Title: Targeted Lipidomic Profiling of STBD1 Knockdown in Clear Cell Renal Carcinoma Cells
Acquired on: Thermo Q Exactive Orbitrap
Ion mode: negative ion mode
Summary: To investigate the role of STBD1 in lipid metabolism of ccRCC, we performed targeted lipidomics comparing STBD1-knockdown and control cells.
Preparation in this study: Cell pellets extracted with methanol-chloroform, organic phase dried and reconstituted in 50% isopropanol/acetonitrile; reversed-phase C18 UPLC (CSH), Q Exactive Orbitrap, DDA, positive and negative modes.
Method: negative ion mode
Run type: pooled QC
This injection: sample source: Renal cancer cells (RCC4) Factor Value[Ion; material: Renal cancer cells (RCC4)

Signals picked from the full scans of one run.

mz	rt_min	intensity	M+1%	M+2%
381.868	16.43	1.7e4	-	-
434.862	16.46	4.6e4	-	-
1132.869	16.46	2.8e4	-	-
638.826	16.48	3.8e4	-	-
628.797	16.48	2.8e4	-	-
482.793	16.48	2.1e4	-	-
696.784	16.48	1.7e4	-	-
552.121	16.48	1.5e4	-	-
626.799	16.51	2.4e4	-	-
595.859	16.51	1.9e4	-	-
548.783	16.51	1.6e4	-	-
511.885	16.51	1.6e4	-	-
716.842	16.51	1.6e4	-	-
762.774	16.51	1.5e4	-	-
422.837	16.54	2.7e4	-	-
1134.882	16.54	2.4e4	-	-
424.834	16.54	2.4e4	-	-
313.881	16.54	1.6e4	-	-
1460.058	16.57	5.3e4	91	32
1108.868	16.57	4.7e4	66	-
295.228	16.59	3.2e4	-	-
402.885	16.59	1.7e4	-	-
834.796	16.62	3.3e4	73	-
211.097	16.62	2.3e4	-	-
220.101	16.62	1.6e4	-	-
313.202	16.62	1.5e4	-	-
1135.887	16.65	1.9e4	-	-
878.666	16.67	1.9e4	58	-
772.803	16.67	1.8e4	-	-
578.869	16.70	1.1e5	9	-
500.853	16.70	7.9e4	-	-
432.866	16.70	7.4e4	-	-
646.857	16.70	6.6e4	-	-
568.841	16.70	6.5e4	-	-
636.828	16.70	5.1e4	-	-
502.850	16.70	4.4e4	-	-
704.815	16.70	4.2e4	-	-
570.838	16.70	4.2e4	-	-
714.844	16.70	3.8e4	-	-
490.824	16.70	3.6e4	-	-
492.821	16.70	3.4e4	-	-
638.825	16.70	3.1e4	-	-
558.811	16.70	2.8e4	-	-
560.809	16.70	2.8e4	-	-
550.780	16.70	2.4e4	-	-
459.885	16.70	2.4e4	-	-
792.861	16.70	2.3e4	-	-
694.787	16.70	2.2e4	-	-
696.784	16.70	2.1e4	-	-
618.768	16.70	1.6e4	-	-
616.770	16.70	1.6e4	-	-
840.790	16.70	1.6e4	-	-
364.878	16.73	6.2e4	-	-
366.875	16.73	3.9e4	-	-
276.833	16.73	1.6e4	-	-
877.663	16.75	3.0e4	-	-
339.233	16.78	4.9e4	-	-
701.513	16.78	3.4e4	-	-
344.136	16.78	2.9e4	-	-
958.882	16.78	2.9e4	-	-
471.333	16.78	2.4e4	-	-
228.160	16.78	2.2e4	-	-
209.082	16.78	1.9e4	-	-
311.202	16.81	1.7e5	-	-
378.919	16.81	1.1e5	-	-
675.497	16.81	7.6e4	-	-
310.931	16.81	5.9e4	-	-
221.024	16.81	5.8e4	-	-
377.273	16.81	5.8e4	-	-
932.866	16.81	4.1e4	-	-
371.901	16.81	4.0e4	-	-
240.929	16.81	3.9e4	-	-
1162.913	16.81	2.9e4	42	-
214.145	16.81	1.7e4	-	-
1112.897	16.81	1.6e4	-	-
633.487	16.81	1.5e4	-	-
1136.899	16.83	3.7e4	75	-
934.878	16.83	1.9e4	-	-
443.301	16.83	1.6e4	-	-
239.165	16.83	1.5e4	-	-
361.164	16.86	7.9e4	21	-
221.154	16.86	6.2e4	20	-
1086.883	16.86	4.7e4	64	-
338.198	16.86	3.9e4	-	-
241.946	16.86	2.6e4	-	-
429.151	16.86	2.5e4	-	-
230.049	16.86	1.9e4	-	-
207.066	16.86	1.5e4	-	-
222.878	16.89	1.8e4	-	-
299.187	16.89	1.6e4	-	-
724.873	16.94	2.7e4	-	-
774.800	16.94	1.7e4	-	-
646.857	16.97	5.6e4	-	-
521.914	16.97	1.9e4	-	-
792.861	16.97	1.7e4	-	-
604.872	16.97	1.5e4	-	-
656.886	16.99	4.8e4	-	-
580.866	16.99	3.4e4	-	-
782.832	17.02	2.7e4	-	-
706.813	17.02	2.3e4	-	-
960.896	17.02	2.2e4	-	-
716.842	17.05	1.6e4	-	-
919.710	17.07	3.5e4	75	48
378.154	17.10	3.7e4	26	-
1114.916	17.10	2.5e4	75	-
339.200	17.10	1.9e4	-	-
375.910	17.10	1.5e4	-	-
325.218	17.13	1.6e5	-	-
329.234	17.13	1.5e4	-	-
225.113	17.16	2.1e4	-	-
704.815	17.21	2.8e4	-	-
367.265	17.24	5.4e4	-	-
648.854	17.24	2.1e4	-	-
294.951	17.26	2.3e4	-	-
694.787	17.34	2.2e4	-	-
696.784	17.45	2.5e4	-	-
309.207	17.45	1.6e4	-	-
259.816	17.48	3.1e4	-	-
443.898	17.50	1.6e4	-	-
248.978	17.53	5.7e4	-	-
636.828	17.53	4.8e4	-	-
772.803	17.53	2.3e4	-	-
489.278	17.53	1.5e4	-	-
714.844	17.58	3.7e4	-	-
552.121	17.61	1.8e4	-	-
255.822	17.64	8.6e4	-	-
554.117	17.64	1.6e4	-	-
257.819	17.72	8.6e4	-	-
1465.969	17.72	1.8e4	-	-
379.269	17.80	4.4e4	-	-
283.228	17.94	1.5e4	-	-
315.254	18.13	3.1e4	-	-
299.223	18.13	1.9e4	-	-
265.148	18.22	1.6e5	-	-
232.931	18.22	2.2e4	-	-
279.164	18.22	2.0e4	-	-
270.216	18.22	1.8e4	-	-
390.870	18.24	1.7e4	-	-
257.139	18.24	1.6e4	-	-
303.145	18.24	1.5e4	-	-
227.165	18.30	1.5e4	-	-
266.152	18.32	2.2e4	-	-
421.227	18.35	8.0e4	26	-
495.109	18.35	4.3e4	-	-
210.848	18.35	2.3e4	-	-
491.360	18.38	2.6e4	-	-
239.760	18.38	2.0e4	-	-
212.849	18.40	3.6e4	-	-
209.850	18.40	2.4e4	-	-
214.851	18.40	1.6e4	-	-
201.802	18.54	5.3e4	-	-
496.103	18.57	6.4e4	-	-
241.758	18.57	3.3e4	-	-
206.850	18.57	1.8e4	-	-
325.185	18.59	1.5e4	-	-
344.886	18.65	4.5e4	-	-
494.106	18.73	1.8e5	-	-
493.112	18.73	5.3e4	-	-
243.755	18.73	2.6e4	-	-
499.365	18.73	2.0e4	-	-
497.106	18.78	1.8e4	-	-
346.882	18.81	4.4e4	-	-
218.874	18.81	1.8e4	-	-
326.760	18.86	1.7e4	-	-
268.801	18.89	4.9e4	-	-
266.804	18.92	3.7e4	-	-
530.722	18.92	1.9e4	-	-
426.831	18.92	1.8e4	-	-
276.833	18.94	3.7e4	-	-
485.349	19.00	1.7e4	-	-
220.871	19.02	1.9e4	-	-
270.798	19.05	3.5e4	-	-
295.820	19.05	2.7e4	-	-
462.735	19.05	1.7e4	-	-
281.213	19.08	1.6e4	-	-
255.124	19.16	1.5e4	-	-
297.817	19.16	1.5e4	-	-
470.767	19.19	1.9e4	-	-
464.732	19.26	1.5e4	-	-
348.879	19.29	1.8e4	-	-
497.786	19.32	1.6e4	-	-
286.862	19.34	6.9e4	-	-
280.827	19.37	2.9e4	-	-
373.836	19.37	1.5e4	-	-
278.830	19.42	4.6e4	-	-
472.764	19.42	2.7e4	-	-
344.820	19.45	1.9e4	-	-
538.754	19.56	2.0e4	-	-
293.823	19.58	2.6e4	-	-
521.143	19.58	2.0e4	-	-
233.915	19.58	1.8e4	-	-
598.710	19.61	2.2e4	-	-
212.911	19.61	1.8e4	-	-
200.940	19.63	1.7e4	-	-
416.802	19.63	1.6e4	-	-
313.881	19.66	3.3e4	-	-
567.770	19.69	1.6e4	-	-
520.140	19.74	6.1e4	-	-
386.932	19.74	1.8e4	-	-
305.849	19.77	2.0e4	-	-
744.714	19.82	1.9e4	-	-
351.135	19.85	2.6e4	-	-
315.878	19.85	2.2e4	-	-
203.844	19.85	1.6e4	-	-
535.159	19.85	1.5e4	-	-
461.882	19.88	1.5e4	-	-
741.863	19.90	1.5e4	-	-
630.793	19.96	1.9e4	-	-
503.141	19.98	2.6e4	-	-
210.842	19.98	1.5e4	-	-
248.978	20.01	6.8e4	-	-
451.853	20.01	2.0e4	-	-
494.818	20.03	2.4e4	-	-
519.146	20.06	2.0e4	-	-
532.719	20.06	2.0e4	-	-
674.729	20.06	1.8e4	-	-
490.824	20.09	6.8e4	-	-
548.783	20.09	4.2e4	-	-
522.137	20.09	2.1e4	-	-
600.707	20.09	1.7e4	-	-
223.886	20.11	3.7e4	-	-
688.752	20.11	2.4e4	-	-
241.108	20.11	2.0e4	-	-
507.814	20.11	1.9e4	-	-
441.824	20.11	1.8e4	-	-
219.892	20.14	1.1e5	-	-
558.812	20.14	7.4e4	-	-
422.837	20.14	5.5e4	-	-
534.157	20.14	4.8e4	-	-
536.153	20.14	4.5e4	-	-
482.167	20.14	4.1e4	-	-
540.751	20.14	3.7e4	-	-
552.777	20.14	2.6e4	-	-
542.748	20.14	2.4e4	-	-
398.958	20.14	1.8e4	-	-
396.961	20.17	2.8e4	-	-
616.225	20.17	2.1e4	-	-
216.934	20.17	1.8e4	-	-
812.701	20.17	1.5e4	-	-
207.836	20.19	1.8e5	-	-
502.138	20.19	9.7e4	-	-
215.868	20.19	9.0e4	-	-
628.797	20.19	6.3e4	-	-
546.182	20.19	5.5e4	-	-
696.784	20.19	5.4e4	-	-
694.787	20.19	5.2e4	-	-
269.155	20.19	4.7e4	24	-
424.834	20.19	4.6e4	-	-
618.768	20.19	4.5e4	-	-
480.795	20.19	4.3e4	-	-
484.790	20.19	2.7e4	-	-
676.726	20.19	2.5e4	-	-
346.817	20.19	2.5e4	-	-
545.188	20.19	2.2e4	-	-
303.852	20.19	2.2e4	-	-
474.761	20.19	2.2e4	-	-
383.865	20.19	2.0e4	-	-
272.096	20.19	2.0e4	-	-
294.951	20.19	1.8e4	-	-
388.930	20.19	1.8e4	-	-
643.789	20.19	1.7e4	-	-
516.827	20.19	1.6e4	-	-
596.713	20.19	1.6e4	-	-
713.774	20.19	1.5e4	-	-
504.135	20.22	7.8e4	-	-
502.850	20.22	7.7e4	-	-
518.143	20.22	6.6e4	-	-
283.171	20.22	5.7e4	-	-
459.885	20.22	4.9e4	-	-
323.910	20.22	4.4e4	-	-
482.793	20.22	4.3e4	-	-
354.849	20.22	4.1e4	-	-
418.041	20.22	4.0e4	-	-
254.780	20.22	2.9e4	-	-
754.742	20.22	2.3e4	-	-
610.736	20.22	2.3e4	-	-
506.132	20.22	2.3e4	-	-
290.856	20.22	2.3e4	-	-
404.776	20.22	1.7e4	-	-
606.196	20.22	1.6e4	-	-
565.773	20.22	1.5e4	-	-
205.839	20.24	1.8e5	-	-
296.891	20.24	1.2e5	-	-
434.863	20.24	8.4e4	-	-
366.875	20.24	5.8e4	-	-
356.846	20.24	4.3e4	-	-
616.770	20.24	3.6e4	-	-
686.755	20.24	3.4e4	-	-
608.739	20.24	3.4e4	-	-
381.868	20.24	3.1e4	-	-
678.723	20.24	3.0e4	-	-
449.856	20.24	3.0e4	-	-
517.843	20.24	2.9e4	-	-
456.132	20.24	2.6e4	-	-
412.808	20.24	2.6e4	-	-
562.806	20.24	2.6e4	-	-
587.828	20.24	2.5e4	-	-
220.877	20.24	2.4e4	-	-
584.814	20.24	2.4e4	-	-
438.064	20.24	2.0e4	-	-
518.186	20.24	1.8e4	-	-
229.920	20.27	1.3e5	-	-
221.889	20.27	1.1e5	-	-
560.809	20.27	7.3e4	-	-
288.859	20.27	7.0e4	-	-
490.112	20.27	6.7e4	-	-
626.799	20.27	6.7e4	-	-
391.897	20.27	5.0e4	-	-
228.903	20.27	4.9e4	-	-
256.777	20.27	3.8e4	-	-
684.758	20.27	3.6e4	-	-
207.139	20.27	3.4e4	-	-
202.939	20.27	3.4e4	-	-
436.067	20.27	3.1e4	-	-
484.163	20.27	3.1e4	-	-
429.860	20.27	2.8e4	-	-
213.015	20.27	2.7e4	-	-
420.038	20.27	2.6e4	-	-
606.742	20.27	2.5e4	-	-
620.764	20.27	2.4e4	-	-
547.185	20.27	2.3e4	-	-
333.136	20.27	2.1e4	-	-
519.840	20.27	2.0e4	-	-
497.139	20.27	2.0e4	-	-
577.799	20.27	1.9e4	-	-
371.840	20.27	1.7e4	-	-
255.124	20.27	1.7e4	-	-
742.716	20.27	1.6e4	-	-
231.917	20.30	9.9e4	-	-
249.970	20.30	8.8e4	-	-
298.888	20.30	8.3e4	-	-
492.821	20.30	7.1e4	-	-
544.185	20.30	6.7e4	-	-
550.780	20.30	4.9e4	-	-
243.953	20.30	4.6e4	-	-
312.205	20.30	4.5e4	-	-
585.831	20.30	2.9e4	-	-
538.151	20.30	2.7e4	-	-
414.805	20.30	2.7e4	-	-
653.818	20.30	2.4e4	-	-
219.878	20.30	2.0e4	-	-
509.811	20.30	2.0e4	-	-
219.087	20.30	1.9e4	-	-
721.805	20.30	1.8e4	-	-
711.777	20.30	1.8e4	-	-
645.786	20.30	1.7e4	-	-
586.812	20.30	1.6e4	-	-
558.237	20.30	1.6e4	-	-
618.222	20.30	1.6e4	-	-
325.907	20.30	1.5e4	-	-
432.866	20.32	1.1e5	-	-
364.878	20.32	8.4e4	-	-
217.865	20.32	6.9e4	-	-
209.834	20.32	5.8e4	-	-
230.900	20.32	4.0e4	-	-
454.135	20.32	3.6e4	-	-
222.878	20.32	3.4e4	-	-
666.697	20.32	2.1e4	-	-
251.787	20.32	2.0e4	-	-
439.827	20.32	1.9e4	-	-
415.837	20.32	1.7e4	-	-
518.824	20.32	1.7e4	-	-
504.847	20.32	1.6e4	-	-
428.070	20.32	1.6e4	-	-
254.001	20.32	1.6e4	-	-
384.897	20.32	1.6e4	-	-
499.783	20.32	1.5e4	-	-
299.866	20.35	7.0e4	-	-
527.872	20.35	4.8e4	-	-
257.939	20.35	3.6e4	-	-
505.137	20.35	2.8e4	-	-
354.914	20.35	2.5e4	-	-
446.096	20.35	2.3e4	-	-
227.894	20.35	2.1e4	-	-
516.190	20.35	1.9e4	-	-
483.824	20.35	1.9e4	-	-
214.145	20.35	1.7e4	-	-
427.862	20.35	1.6e4	-	-
820.733	20.35	1.5e4	-	-
261.893	20.38	7.6e4	-	-
297.870	20.38	7.3e4	-	-
307.898	20.38	4.6e4	-	-
326.221	20.38	4.0e4	-	-
208.065	20.38	3.9e4	-	-
255.822	20.38	3.8e4	-	-
752.745	20.38	2.9e4	-	-
301.864	20.38	2.4e4	-	-
255.922	20.38	2.2e4	-	-
368.268	20.38	2.1e4	-	-
529.869	20.38	1.9e4	-	-
420.897	20.38	1.9e4	-	-
576.782	20.38	1.8e4	-	-
328.169	20.38	1.8e4	-	-
514.163	20.38	1.6e4	-	-
431.260	20.38	1.6e4	-	-
231.931	20.40	1.7e5	-	-
568.841	20.40	1.3e5	-	-
500.853	20.40	1.2e5	-	-
219.845	20.40	6.8e4	-	-
204.940	20.40	5.3e4	-	-
